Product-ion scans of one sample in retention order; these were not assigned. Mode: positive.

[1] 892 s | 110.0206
110.021 <33>,
108.020 <38>,
105.015 <42>,
99.948 <57>,
99.014 <456>,
98.015 <67>,
97.011 <49>,
96.010 <632>,
95.013 <34>,
90.949 <48>,
87.005 <999>,
86.008 <109>,
78.000 <117>

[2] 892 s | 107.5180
102.024 <120>,
98.952 <116>,
97.954 <86>,
95.032 <97>,
95.012 <643>,
93.085 <90>,
93.020 <823>,
92.969 <52>,
89.943 <105>,
88.954 <64>,
88.902 <146>,
86.008 <999>,
84.017 <326>,
81.997 <94>,
77.003 <408>

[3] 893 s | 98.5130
97.010 <59>,
96.010 <543>,
90.947 <57>,
87.005 <999>,
86.007 <89>,
78.001 <106>

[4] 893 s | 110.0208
108.018 <31>,
105.015 <48>,
99.948 <39>,
99.014 <353>,
98.016 <57>,
96.010 <428>,
95.013 <67>,
87.005 <999>,
86.008 <63>,
78.001 <165>

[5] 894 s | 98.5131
97.011 <47>,
96.010 <852>,
95.013 <44>,
90.947 <43>,
87.005 <999>,
86.008 <103>,
78.000 <99>

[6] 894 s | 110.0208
110.022 <34>,
108.021 <31>,
99.949 <39>,
99.014 <384>,
98.015 <45>,
96.010 <583>,
95.014 <32>,
87.005 <999>,
86.008 <105>,
78.000 <113>

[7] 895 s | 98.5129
96.010 <795>,
95.013 <48>,
87.005 <999>,
86.008 <67>,
78.000 <167>

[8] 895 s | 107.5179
105.032 <158>,
97.954 <310>,
95.013 <282>,
93.021 <544>,
86.007 <999>,
84.014 <45>,
80.941 <55>,
80.050 <83>,
78.992 <90>,
77.002 <200>,
75.012 <114>

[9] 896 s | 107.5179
104.017 <346>,
103.108 <159>,
97.954 <170>,
96.011 <397>,
95.013 <721>,
93.021 <999>,
88.955 <148>,
87.007 <176>,
86.008 <460>,
85.989 <159>,
84.017 <726>,
77.004 <227>

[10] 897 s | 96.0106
96.011 <399>,
94.065 <43>,
94.013 <37>,
90.949 <121>,
87.006 <999>,
86.007 <140>,
78.001 <166>

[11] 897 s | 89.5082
87.006 <999>,
86.008 <68>,
78.001 <117>

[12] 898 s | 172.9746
172.975 <335>,
167.972 <147>,
155.977 <390>,
154.970 <214>,
150.968 <999>,
150.016 <125>,
149.961 <591>,
148.977 <214>,
147.966 <113>,
142.955 <272>,
132.958 <650>,
131.934 <194>,
130.965 <161>,
125.965 <117>,
113.962 <119>,
108.958 <129>,
90.948 <583>,
90.903 <131>

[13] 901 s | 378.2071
357.193 <123>,
356.203 <107>,
355.191 <999>,
353.172 <94>,
338.186 <251>,
337.180 <245>,
335.213 <86>,
335.162 <303>,
333.189 <100>,
295.897 <82>,
289.801 <109>,
279.891 <127>,
278.886 <94>,
208.880 <92>,
201.034 <88>,
180.894 <88>,
174.902 <150>,
83.050 <86>

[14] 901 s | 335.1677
335.164 <914>,
333.199 <254>,
311.907 <330>,
310.913 <358>,
309.907 <891>,
309.878 <335>,
282.922 <311>,
281.908 <551>,
267.893 <306>,
263.905 <259>,
245.891 <372>,
226.893 <269>,
222.900 <269>,
208.881 <358>,
204.889 <537>,
198.897 <292>,
180.891 <999>,
172.866 <283>

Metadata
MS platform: maXis
Run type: blank
Study: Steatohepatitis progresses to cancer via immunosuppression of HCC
